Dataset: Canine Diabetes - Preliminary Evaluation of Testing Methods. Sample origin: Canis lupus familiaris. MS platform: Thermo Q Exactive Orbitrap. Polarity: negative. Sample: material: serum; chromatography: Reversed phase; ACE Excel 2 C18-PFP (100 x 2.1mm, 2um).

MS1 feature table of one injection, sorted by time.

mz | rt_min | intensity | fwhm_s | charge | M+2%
107.0360 | 13.57 | 2.0e5 | 2 | - | -
145.0517 | 13.57 | 1.1e5 | 2 | - | -
99.9254 | 13.59 | 2.5e5 | 3 | - | -
98.9389 | 13.59 | 1.3e5 | 4 | - | -
146.9659 | 13.65 | 8.9e4 | 9 | - | -
98.9389 | 13.66 | 1.5e5 | 4 | - | -
112.9986 | 13.66 | 1.3e5 | 5 | - | -
96.9693 | 13.67 | 1.1e5 | 53 | - | -
116.8947 | 13.67 | 9.0e4 | 13 | - | -
145.9416 | 13.68 | 1.2e5 | 169 | - | -
231.9314 | 13.68 | 3.5e5 | 167 | 1 | -
297.2433 | 13.69 | 5.9e5 | 2 | 1 | 3
311.1685 | 13.71 | 4.4e5 | 29 | - | -
301.1807 | 13.73 | 2.7e5 | 2 | 1 | -
98.9389 | 13.73 | 1.5e5 | 3 | - | -
634.3334 | 13.74 | 3.8e5 | 4 | 1 | 8
638.2765 | 13.74 | 4.2e5 | 4 | 1 | 14
556.3172 | 13.74 | 2.4e5 | 4 | 1 | 38
312.1717 | 13.74 | 9.1e4 | 29 | - | -
112.9986 | 13.76 | 1.3e5 | 4 | - | -
526.3510 | 13.78 | 9.3e4 | 4 | - | -
98.9389 | 13.78 | 1.6e5 | 4 | - | -
107.0360 | 13.79 | 1.8e5 | 3 | - | -
109.0405 | 13.79 | 1.7e5 | 5 | - | -
145.0517 | 13.79 | 1.2e5 | 3 | - | -
112.9986 | 13.83 | 1.3e5 | 3 | - | -
189.9314 | 13.84 | 2.0e5 | 175 | - | -
99.9254 | 13.87 | 2.9e5 | 18 | - | -
112.9986 | 13.88 | 1.3e5 | 5 | - | -
165.0407 | 13.89 | 5.6e5 | 3 | - | -
99.9254 | 13.90 | 2.8e5 | 1 | - | -
99.9254 | 13.96 | 2.8e5 | 2 | - | -
552.3668 | 13.96 | 1.0e5 | 4 | 1 | -
116.9636 | 13.97 | 9.4e4 | 13 | - | -
592.3618 | 14.00 | 1.4e5 | 3 | - | -
131.0363 | 14.01 | 9.7e4 | 3 | - | -
99.9254 | 14.03 | 3.1e5 | 10 | - | -
260.9160 | 14.05 | 1.6e5 | 89 | - | -
747.5654 | 14.07 | 1.9e5 | 90 | - | -
554.3461 | 14.09 | 5.9e5 | 4 | 1 | 7
87.0083 | 14.09 | 1.3e5 | 77 | - | -
92.0250 | 14.11 | 1.6e5 | 42 | - | -
247.1701 | 14.12 | 1.1e5 | 2 | - | -
112.9986 | 14.13 | 1.3e5 | 9 | - | -
299.2589 | 14.13 | 1.1e5 | 3 | 1 | -
116.9622 | 14.13 | 1.1e5 | 4 | - | -
116.8952 | 14.14 | 1.1e5 | 20 | - | -
361.2052 | 14.15 | 1.5e5 | 2 | 1 | -
120.9964 | 14.15 | 9.2e4 | 2 | - | -
116.9622 | 14.17 | 1.2e5 | 4 | - | -
99.9254 | 14.19 | 3.0e5 | 4 | - | -
98.9389 | 14.19 | 1.8e5 | 26 | - | -
849.5479 | 14.22 | 9.3e4 | 53 | - | -
99.9253 | 14.24 | 3.1e5 | 2 | - | -
299.2589 | 14.25 | 2.5e5 | 2 | 1 | -
174.8870 | 14.25 | 1.5e5 | 62 | - | -
112.9986 | 14.26 | 1.2e5 | 11 | - | -
480.3093 | 14.28 | 2.5e5 | 3 | 1 | -
169.8340 | 14.28 | 1.2e5 | 37 | - | -
293.1786 | 14.29 | 1.7e5 | 12 | 1 | -
116.9609 | 14.30 | 1.2e5 | 6 | 1 | -
99.9254 | 14.31 | 3.3e5 | 7 | - | -
116.8948 | 14.32 | 1.2e5 | 10 | - | -
299.2589 | 14.33 | 3.1e5 | 2 | 1 | -
870.5474 | 14.34 | 9.3e4 | 53 | - | -
212.9107 | 14.35 | 1.6e5 | 51 | - | -
153.8684 | 14.35 | 1.5e5 | 62 | - | -
116.9618 | 14.35 | 1.2e5 | 4 | - | -
167.8366 | 14.35 | 9.5e4 | 37 | - | -
748.5690 | 14.35 | 9.3e4 | 64 | - | -
325.1840 | 14.35 | 3.8e5 | 30 | - | -
745.5502 | 14.36 | 1.6e5 | 37 | - | -
848.5446 | 14.36 | 1.8e5 | 70 | - | -
117.0601 | 14.39 | 9.5e4 | 1 | - | -
98.9389 | 14.40 | 2.1e5 | 29 | - | -
99.9253 | 14.42 | 3.2e5 | 2 | - | -
636.3493 | 14.45 | 1.5e5 | 4 | 1 | -
640.2921 | 14.45 | 2.6e5 | 4 | 1 | 16
558.3328 | 14.46 | 9.5e4 | 4 | 1 | 41
548.2966 | 14.47 | 1.0e5 | 3 | 1 | -
580.2346 | 14.48 | 2.0e5 | 3 | 1 | 14
116.9620 | 14.52 | 1.3e5 | 9 | - | -
99.9254 | 14.52 | 3.2e5 | 8 | - | -
256.8461 | 14.52 | 2.9e5 | 51 | - | -
155.8656 | 14.54 | 1.0e5 | 56 | - | -
299.2589 | 14.58 | 6.6e5 | 2 | 1 | 3
199.8508 | 14.58 | 1.2e5 | 50 | - | -
99.9253 | 14.58 | 3.2e5 | 2 | - | -
99.9254 | 14.60 | 3.0e5 | 3 | - | -
145.0518 | 14.61 | 1.8e5 | 2 | - | -
130.0409 | 14.61 | 1.8e5 | 1 | - | -
122.0360 | 14.61 | 1.2e5 | 1 | - | -
132.0566 | 14.61 | 1.0e5 | 1 | - | -
157.0517 | 14.61 | 9.9e4 | 1 | - | -
163.0625 | 14.61 | 1.0e5 | 1 | - | -
124.0516 | 14.61 | 9.4e4 | 3 | - | -
92.0250 | 14.62 | 1.9e5 | 32 | - | -
636.3493 | 14.63 | 6.4e5 | 5 | 1 | 8
558.3332 | 14.63 | 5.3e5 | 5 | 1 | 34
716.2921 | 14.64 | 1.0e5 | 6 | 1 | 48
